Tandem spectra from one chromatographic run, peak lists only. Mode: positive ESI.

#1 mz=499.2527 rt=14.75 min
strong (>30%): 163.0386
medium (5-30%): 301.2167 255.2086 181.0500 164.0426 283.2052
weak (<5%): 217.1202 302.2148 231.1379 145.0274 256.2154 273.2234 265.1946 171.1210

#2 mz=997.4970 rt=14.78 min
strong (>30%): 499.2693 500.2689
medium (5-30%): 163.0343 301.2192 463.2259 501.2702 464.2325
weak (<5%): 283.1934 302.2207 465.2984 195.1153 481.2709 213.1588 482.2849

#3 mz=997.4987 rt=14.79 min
strong (>30%): 499.2686 163.0375
medium (5-30%): 500.2682 301.2133 463.2523 435.2606 500.3723 302.2269
weak (<5%): 501.2740 164.0693 191.1019 319.2196 255.2141 481.2509

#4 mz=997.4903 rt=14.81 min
strong (>30%): 499.2728 500.2671
medium (5-30%): 163.0374 301.2178 463.2424 464.2342 302.2115 500.3565 501.2945 499.4226 435.2572 283.2020 481.2557

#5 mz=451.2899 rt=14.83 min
strong (>30%): 301.2127 283.2048 217.1201 115.0753 255.2103
medium (5-30%): 231.1349 302.2220 256.2161 265.1944 284.2074 245.1519 95.0890 199.1465 302.2629

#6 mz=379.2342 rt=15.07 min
strong (>30%): 283.2072 255.2122 171.1171 223.1512 185.1312 265.1938
medium (5-30%): 315.2328 199.1512 301.2187 145.1027 316.2341 325.2152 256.2181 213.1257

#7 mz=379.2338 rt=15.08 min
strong (>30%): 283.2050 255.2115 223.1483 185.1317 301.2159 265.1950 171.1177 315.2322
medium (5-30%): 199.1456 143.0864 227.1431 284.2111 131.0854 145.1021

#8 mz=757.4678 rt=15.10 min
strong (>30%): 379.2479 343.2263 361.2363
medium (5-30%): 380.2521 344.2289 315.2360 362.2439 301.2140 283.2057
weak (<5%): 316.2346 381.2559 255.2141 265.1913 325.2168

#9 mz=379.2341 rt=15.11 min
strong (>30%): 283.2055 255.2115 265.1947 171.1168 223.1478 301.2161 185.1326
medium (5-30%): 315.2318 227.1423 199.1468 284.2097 145.0994 343.2299 213.1281

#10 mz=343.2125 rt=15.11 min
strong (>30%): 283.2054 171.1163 185.1324 223.1497 227.1410 145.1017 213.1284 255.2037 143.0861 129.0690 265.1947 199.1478 157.1001 81.0705

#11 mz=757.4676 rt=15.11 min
strong (>30%): 379.2473 343.2248 361.2372
medium (5-30%): 380.2496 344.2302 315.2326 362.2439 301.2199
weak (<5%): 255.2120 345.2345 283.2031 316.2330

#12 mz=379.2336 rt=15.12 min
strong (>30%): 283.2054 255.2102 265.1951 223.1475 301.2146 185.1333 171.1172 315.2324
medium (5-30%): 227.1436 199.1483 284.2098 145.1017 343.2270 256.2153

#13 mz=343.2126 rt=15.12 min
strong (>30%): 283.2037 185.1316 171.1194 223.1462 145.0998 213.1260 255.2117 227.1444 143.0857 209.1330 157.0998 199.1516 159.1159 81.0698

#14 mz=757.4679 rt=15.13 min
strong (>30%): 379.2477 343.2261 361.2373
medium (5-30%): 380.2504 344.2290 315.2314 362.2421 301.2168
weak (<5%): 316.2329 255.2119 283.2043 381.2544 345.2370 325.2195

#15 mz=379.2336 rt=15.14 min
strong (>30%): 283.2055 255.2100 171.1167 265.1946 223.1479 301.2159 185.1318
medium (5-30%): 199.1472 315.2327 227.1432 284.2099 343.2262 145.1007 213.1275

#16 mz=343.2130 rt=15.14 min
strong (>30%): 283.2052 171.1167 185.1324 223.1487 255.2105 143.0854 145.1013 199.1464 227.1419 265.1938 213.1279 131.0862 129.0702 284.2058

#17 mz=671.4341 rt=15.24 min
strong (>30%): 301.2148 653.4249 337.2331 283.2049 299.2009
medium (5-30%): 654.4370 255.2075 189.0855 302.2100 317.2062 284.2090 217.1218 636.4161 201.1590

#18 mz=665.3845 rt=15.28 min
strong (>30%): 315.1942
medium (5-30%): 316.1981 297.1823 333.2056 287.1942 317.2055
weak (<5%): 298.1815 241.1958 334.1967 301.2145 299.1918 315.3338 163.0735

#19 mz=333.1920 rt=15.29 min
strong (>30%): 297.1883 241.1976
medium (5-30%): 298.1882 231.1374 145.1021 95.0851 131.0821 105.0708 215.1090 147.1177 133.1014 269.1868 203.1038 163.0762

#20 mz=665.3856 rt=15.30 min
strong (>30%): 315.1949
medium (5-30%): 316.1978 297.1855 333.2058 287.1999 317.2101
weak (<5%): 334.2107 298.1854

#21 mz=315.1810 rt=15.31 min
strong (>30%): 297.1850 145.1011
medium (5-30%): 107.0855 119.0863 143.0851 133.1016 105.0689 163.0757 251.1787 81.0704 215.1068 185.1317 269.1931 298.1898

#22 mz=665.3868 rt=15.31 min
strong (>30%): 315.1949
medium (5-30%): 316.1995 297.1864 333.2054 287.1996
weak (<5%): 317.2078 334.2104 269.1875 241.2001

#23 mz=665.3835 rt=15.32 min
strong (>30%): 315.1952
medium (5-30%): 316.1984 333.2055 297.1803 287.1980
weak (<5%): 317.2058 334.2059 298.1849

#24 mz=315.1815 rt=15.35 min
strong (>30%): 297.1842
medium (5-30%): 145.1000 95.0871 185.1335 81.0686 251.1787 298.1857 215.1125 269.1879 105.0721 143.0860 159.1178 119.0822 171.1203

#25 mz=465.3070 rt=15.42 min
strong (>30%): 283.2067 301.2161 129.0916 255.2124 284.2079
medium (5-30%): 111.0813 217.1198 302.2140 256.2195 231.1364 83.0853 265.1947 185.1387 171.1157

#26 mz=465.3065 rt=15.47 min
strong (>30%): 283.2072 301.2194 255.2124 129.0916
medium (5-30%): 111.0800 284.2095 217.1197 83.0849 231.1343 411.2930 199.1431 189.0894 302.2218 256.2115

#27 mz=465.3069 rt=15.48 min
strong (>30%): 283.2112 301.2163 255.2092 129.0911
medium (5-30%): 284.2099 302.2123 83.0859 217.1263 265.1973 111.0814 145.1028 411.2841 171.1138 191.1029

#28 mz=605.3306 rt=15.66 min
strong (>30%): 105.0693 301.2204
medium (5-30%): 283.2035 106.0733 302.2177 255.2184 217.1249 245.1517 299.2041 284.2264 391.2696 447.2403 101.0554 231.1356

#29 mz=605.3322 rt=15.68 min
strong (>30%): 105.0703 301.2202 283.2012
medium (5-30%): 255.2096 299.1920 302.2209 269.1149 217.1274 447.2535 231.1384 163.0750 218.1215 95.0740 201.1583

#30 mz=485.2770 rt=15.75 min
strong (>30%): 147.0435 283.2056 301.2160 107.0505
medium (5-30%): 255.2134 302.2217 265.1999 421.2591 148.0454 217.1226 165.0545 284.2122 189.0883 256.2108

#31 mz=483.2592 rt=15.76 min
strong (>30%): 147.0443
medium (5-30%): 255.2088 301.2134 283.2058 148.0457 165.0545 107.0471 265.1973
weak (<5%): 302.2201 171.1194 284.2089 119.0499 421.2831 217.1223

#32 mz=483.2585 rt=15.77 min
strong (>30%): 147.0444
medium (5-30%): 255.2112 301.2169 283.2063 148.0485 165.0547
weak (<5%): 107.0497 284.2081 119.0476 171.1189 185.1321 302.2206 217.1260 421.2696

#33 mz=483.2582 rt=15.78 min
strong (>30%): 147.0441
medium (5-30%): 301.2149 255.2104 165.0544 148.0469 283.2053
weak (<5%): 119.0488 217.1261 171.1181 256.2136 284.2043 185.1309 302.2185

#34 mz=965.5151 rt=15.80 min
strong (>30%): 483.2727
medium (5-30%): 484.2751 147.0437 301.2128 447.2525 302.2163 485.2814 283.2063
weak (<5%): 419.2580 448.2612 420.2613 465.2591 148.0493 466.2659

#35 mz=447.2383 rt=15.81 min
strong (>30%): 147.0450
medium (5-30%): 283.2018 255.2057 165.0559 199.1481 148.0432 171.1205 129.0680 256.2135 185.1327 301.2123 83.0851 113.0580
weak (<5%): 277.0930

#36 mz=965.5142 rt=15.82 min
strong (>30%): 483.2733 147.0439
medium (5-30%): 484.2778 301.2152 447.2545 302.2189
weak (<5%): 485.2761 148.0466 448.2592 419.2578 465.2688 283.2046 319.2248

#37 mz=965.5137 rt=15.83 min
strong (>30%): 483.2728 147.0437
medium (5-30%): 484.2781 301.2157 447.2518
weak (<5%): 485.2796 302.2196 465.2646 283.2039 448.2546 419.2571 148.0490 319.2279

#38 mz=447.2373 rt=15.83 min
strong (>30%): 147.0435
medium (5-30%): 165.0549 255.2086 171.1162 148.0462 283.2016 113.0546 119.0460 107.0514
weak (<5%): 253.2543 145.1012 91.0523 199.1614 185.1332

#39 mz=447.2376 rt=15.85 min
strong (>30%): 147.0443
medium (5-30%): 255.2029 165.0547 148.0499 283.2072 119.0524 171.1198
weak (<5%): 173.1329 107.0511 301.2131 79.0492 185.1346 284.2040 213.1570

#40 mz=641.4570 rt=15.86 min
strong (>30%): 303.2310 321.2427
medium (5-30%): 304.2393 285.2188 322.2458 257.2249
weak (<5%): 191.1089

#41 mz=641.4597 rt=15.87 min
strong (>30%): 303.2317 321.2422
medium (5-30%): 304.2343 285.2225 257.2273 322.2455 191.1054
weak (<5%): 286.2212

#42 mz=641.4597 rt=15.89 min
strong (>30%): 303.2311 321.2439
medium (5-30%): 304.2376 285.2207 257.2263 322.2454
weak (<5%): 201.1633 275.2317 191.1093 305.2384 323.2421

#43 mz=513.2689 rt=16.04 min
strong (>30%): 177.0548
medium (5-30%): 301.2155 283.2036 178.0599 255.2118 179.0696 195.0694 191.1136 145.0320 217.1201
weak (<5%): 117.0291 265.1953 199.1495 137.0595

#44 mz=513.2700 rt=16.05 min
strong (>30%): 177.0548
medium (5-30%): 301.2143 178.0578 255.2071 283.2043 195.0642 145.0266
weak (<5%): 179.0689 302.2152 217.1234 265.1980 231.1428 145.1013 284.2183

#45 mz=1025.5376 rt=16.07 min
strong (>30%): 513.2886 301.2162 514.2861
medium (5-30%): 177.0528 477.2602 515.2922 302.2161 319.2268
weak (<5%): 477.3305 283.2024 195.0665 495.3033 178.0666 478.2653

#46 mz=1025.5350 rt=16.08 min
strong (>30%): 513.2836 514.2884 301.2150 177.0547
medium (5-30%): 515.2902 477.2643
weak (<5%): 302.2227 495.2728 195.0648 178.0557 319.2246 283.2026 478.2582 496.2860

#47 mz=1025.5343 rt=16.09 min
strong (>30%): 513.2852 514.2885 177.0538
medium (5-30%): 301.2162 477.2629 302.2167 515.2894
weak (<5%): 195.0669 319.2260 513.4423 495.2712 283.2075 178.0586 478.2673

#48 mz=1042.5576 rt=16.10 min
strong (>30%): 513.2859 514.2873
medium (5-30%): 301.2158 177.0555 515.3030
weak (<5%): 477.2536 513.4681 302.2158

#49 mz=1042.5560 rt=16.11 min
strong (>30%): 513.2847 514.2895
medium (5-30%): 301.2148 177.0551 515.2897
weak (<5%): 477.2618 495.2760 302.2146 255.2081

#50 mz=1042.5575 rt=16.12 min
strong (>30%): 513.2864
medium (5-30%): 514.2849 177.0527 301.2189
weak (<5%): 515.2876 477.2597 478.2646 515.3830

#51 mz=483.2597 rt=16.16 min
strong (>30%): 147.0442
medium (5-30%): 301.2173 148.0481 255.2099 165.0542 283.2013
weak (<5%): 119.0484 302.2197 171.1156 273.2225 185.1312 217.1250 256.2137 91.0545

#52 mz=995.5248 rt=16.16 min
strong (>30%): 513.2834 301.2155 177.0556
medium (5-30%): 514.2919 483.2716 484.2704 477.2597 147.0453 302.2135 319.2318 495.2940 195.0614 283.2165
weak (<5%): 515.2748

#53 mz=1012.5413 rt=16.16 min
strong (>30%): 483.2730 513.2841
medium (5-30%): 484.2753 301.2167 514.2819 147.0483 485.2771 177.0632 501.2987 500.2999
weak (<5%): 477.2685 302.2219 915.7930 447.2517

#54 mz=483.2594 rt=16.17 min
strong (>30%): 147.0443
medium (5-30%): 301.2151 148.0479 255.2097 165.0546 283.2069
weak (<5%): 119.0498 217.1215 273.2243 256.2133 265.1962 231.1382

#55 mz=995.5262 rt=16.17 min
strong (>30%): 513.2836 301.2166 177.0539 514.2862
medium (5-30%): 483.2708 147.0448 477.2600 302.2123 283.2086 495.2903 515.2902 448.2529 447.2461 484.2794

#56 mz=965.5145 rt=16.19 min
strong (>30%): 483.2726 147.0440 301.2151
medium (5-30%): 484.2729 447.2490 465.2594 419.2558 302.2225 485.2786 165.0493 148.0457
weak (<5%): 448.2473 255.2079 448.3221

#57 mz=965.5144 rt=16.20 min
strong (>30%): 483.2749 147.0457 301.2143 484.2726
medium (5-30%): 447.2560 283.2068 465.2716 302.2152 448.2552 485.2736 148.0434 485.3500
weak (<5%): 420.2537 419.2717

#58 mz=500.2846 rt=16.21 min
strong (>30%): 147.0435
medium (5-30%): 301.2172 148.0480 165.0536 283.2013 255.2087 119.0488 217.1185
weak (<5%): 419.2541 149.0541 302.2248 166.0560 231.1431 265.1943

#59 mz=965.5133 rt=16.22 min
strong (>30%): 483.2765 147.0445 484.2785
medium (5-30%): 301.2203 447.2568 302.2201 485.2755 419.2492 283.2034
weak (<5%): 448.2547 148.0441 319.2315 165.0575 191.1125

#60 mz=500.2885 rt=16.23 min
strong (>30%): 147.0446
medium (5-30%): 301.2181 283.2045 255.2153 165.0522 148.0471 217.1254 273.2250 302.2170 256.2124 185.1342
weak (<5%): 171.1162 95.0918 119.0539

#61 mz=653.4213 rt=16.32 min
strong (>30%): 301.2086 299.2016 191.1015 283.2050
medium (5-30%): 337.2269 255.2107 81.0687 95.0902 239.1838 245.1482 302.2129 189.0938 273.1826 227.1373

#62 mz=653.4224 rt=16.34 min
strong (>30%): 299.1990 301.2115 283.2046 231.1339 317.1980 255.2129 302.2160
medium (5-30%): 95.0831 191.1085 109.0997 217.1187 337.2396 227.1367 245.1586

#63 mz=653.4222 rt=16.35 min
strong (>30%): 301.2169 283.2033 299.2019 317.2137 231.1383 302.2322 191.1057 255.2095 300.2009
medium (5-30%): 243.1273 301.2672 315.1795 274.2185 281.1904

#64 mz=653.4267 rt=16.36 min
strong (>30%): 283.2054 299.2003 301.2215 271.1992 231.1390 302.2078 245.1631 255.2117 191.1084 319.2201 109.0994 300.2052 337.2360 199.1684

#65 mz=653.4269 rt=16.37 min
strong (>30%): 301.2148 283.2106 175.0835 299.2030 255.2145 231.1416 227.1357 302.2098
medium (5-30%): 245.1574 145.1031 300.2047 191.0973 213.1411 317.2155

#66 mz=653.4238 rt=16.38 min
strong (>30%): 301.2197 283.2019 255.2070 299.2013 191.1056 245.1468 283.2544
medium (5-30%): 337.2561 217.1203 243.1385 651.4404 273.2206 317.1996 109.1035

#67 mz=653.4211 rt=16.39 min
strong (>30%): 301.2189 283.2037 255.2203 299.2021
medium (5-30%): 219.1428 177.0915 337.2288 199.1456 228.1552 171.1156 229.1221 318.2472 105.0712 320.2131

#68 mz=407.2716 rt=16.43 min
strong (>30%): 301.2122 159.1156
medium (5-30%): 145.1040 283.2083 185.1349 265.1938 105.0718 133.1012 209.1377 131.0828 302.2228 199.1546 119.0871 255.2073

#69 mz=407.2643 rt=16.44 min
strong (>30%): 301.2143 159.1173
medium (5-30%): 145.1011 173.1307 185.1318 199.1495 255.2052 302.2149 265.1984 105.0691 302.2667 161.1332 273.2199 283.2046

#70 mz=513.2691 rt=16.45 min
strong (>30%): 177.0554
medium (5-30%): 301.2146 178.0628 255.2118 145.0283
weak (<5%): 283.2043 195.0688 273.2212 302.2221 171.1199

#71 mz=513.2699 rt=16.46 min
strong (>30%): 177.0551
medium (5-30%): 301.2161 178.0590 255.2112 195.0663 283.2085 145.0277
weak (<5%): 302.2227 217.1234 231.1383 273.2255

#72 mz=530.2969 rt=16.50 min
strong (>30%): 177.0544
medium (5-30%): 301.2141 283.2032 178.0567 255.2144 195.0666
weak (<5%): 145.0292 217.1238 245.1454 109.1010 459.2533 329.2298 284.2125 149.0632

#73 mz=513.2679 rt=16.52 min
strong (>30%): 177.0548
medium (5-30%): 301.2209 178.0583 255.2106 195.0641 283.2076
weak (<5%): 145.0283 217.1218 273.2221 302.2136 171.1168 265.1937

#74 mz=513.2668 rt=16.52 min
strong (>30%): 177.0548
medium (5-30%): 301.2153 178.0568 195.0658 255.2130 145.0268 283.2058
weak (<5%): 117.0328 302.2157 217.1255 171.1186 265.1969

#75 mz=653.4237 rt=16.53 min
strong (>30%): 301.2200 302.2141 299.2014 283.2037 217.1179 651.5609 317.2072 189.0867 191.1105 95.0857 203.1456 281.1906 634.6661 255.2244

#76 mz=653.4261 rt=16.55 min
strong (>30%): 301.2221 299.2005 283.2031
medium (5-30%): 337.2531 255.2147 231.1521 217.1239 232.1358 117.0638 201.1330 253.2039 241.2088 271.2183 191.1355

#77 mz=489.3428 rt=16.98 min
strong (>30%): 301.2169 283.2070 255.2119 217.1253 302.2198
medium (5-30%): 231.1372 109.1005 245.1514 191.1061 284.2088 265.1920 189.0903 153.1266 256.2079

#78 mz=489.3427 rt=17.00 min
strong (>30%): 301.2147 283.2053 255.2101
medium (5-30%): 302.2214 217.1225 231.1353 109.1024 245.1524 284.2061 273.2215 189.0872 256.2124 191.1040 153.1288

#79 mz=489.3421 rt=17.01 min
strong (>30%): 301.2155 283.2051 255.2102
medium (5-30%): 231.1374 217.1226 302.2198 109.1011 284.2060 245.1523 265.1943 189.0901 153.1279 273.2197 191.1071

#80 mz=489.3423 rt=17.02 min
strong (>30%): 301.2143 283.2059 255.2103
medium (5-30%): 231.1372 302.2204 217.1231 109.1014 284.2071 265.1946 245.1510 191.1050 153.1289 189.0929 256.2104

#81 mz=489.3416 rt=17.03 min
strong (>30%): 301.2168 283.2060 255.2095
medium (5-30%): 217.1235 231.1387 302.2198 284.2064 245.1540 265.1994 189.0934 109.1030 256.2128 153.1274 191.1066

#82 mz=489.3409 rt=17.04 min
strong (>30%): 301.2151 283.2051 255.2099
medium (5-30%): 217.1233 302.2197 231.1368 109.0995 245.1510 284.2109 191.1057 153.1265 171.1201 265.1953 189.0907

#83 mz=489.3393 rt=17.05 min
strong (>30%): 301.2168 283.2057 255.2096
medium (5-30%): 217.1207 302.2197 231.1364 109.0998 284.2091 191.1048 265.1912 153.1268 256.2162 245.1520 189.0938

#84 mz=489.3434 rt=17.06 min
strong (>30%): 301.2164 283.2055 255.2097
medium (5-30%): 302.2191 217.1218 231.1373 109.1009 245.1534 265.2009 191.1059 284.2054 273.2195 218.1216 153.1260

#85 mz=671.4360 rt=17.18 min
strong (>30%): 301.2157 283.2014 337.2348 302.2130
medium (5-30%): 191.1051 299.1962 338.2382 255.2200 284.2077 283.2510 317.2214 317.1541 352.1308 335.2354

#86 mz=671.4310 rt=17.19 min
strong (>30%): 301.2170 337.2344 283.2073
medium (5-30%): 302.2163 255.2049 231.1446 299.1993 284.2083 317.2095 338.2433 273.2158 217.1202 256.2186 191.1051

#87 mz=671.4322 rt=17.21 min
strong (>30%): 301.2175 337.2358
medium (5-30%): 283.2061 302.2198 255.2096 284.2096 217.1208 299.1956 231.1396 338.2450 245.1572 191.1082 319.2221
weak (<5%): 300.1984

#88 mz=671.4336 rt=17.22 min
strong (>30%): 301.2174 337.2360 283.2067
medium (5-30%): 302.2187 255.2101 338.2364 299.2059 317.2169 217.1180 231.1405 284.2099 191.1033 319.2234
weak (<5%): 245.1526

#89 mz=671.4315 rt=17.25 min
strong (>30%): 301.2153 337.2373
medium (5-30%): 283.2071 255.2118 302.2193 299.2029 338.2360 191.1071 284.2082 317.2132 245.1553 231.1379
weak (<5%): 109.0989 217.1236

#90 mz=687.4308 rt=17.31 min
strong (>30%): 301.2168
medium (5-30%): 283.2094 605.4197 302.2207 255.2077 337.2439 284.2042 606.4197 333.2044 305.2150 315.2093 287.1984 231.1299 319.2273

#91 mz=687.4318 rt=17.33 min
strong (>30%): 301.2166 605.4171
medium (5-30%): 283.2057 302.2159 606.4169 287.1997 305.2121 255.2097 319.2300 687.4313 337.2323 191.1117 288.2021 323.2197

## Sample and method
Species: Eremophila georgei
MS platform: micrOTOF-Q II
Study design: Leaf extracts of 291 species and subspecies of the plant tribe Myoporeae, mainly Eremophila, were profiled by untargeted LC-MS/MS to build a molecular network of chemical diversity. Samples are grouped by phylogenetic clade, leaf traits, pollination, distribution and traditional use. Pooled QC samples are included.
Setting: eremean
Material: leaf extract
Phylogenetic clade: h12
Data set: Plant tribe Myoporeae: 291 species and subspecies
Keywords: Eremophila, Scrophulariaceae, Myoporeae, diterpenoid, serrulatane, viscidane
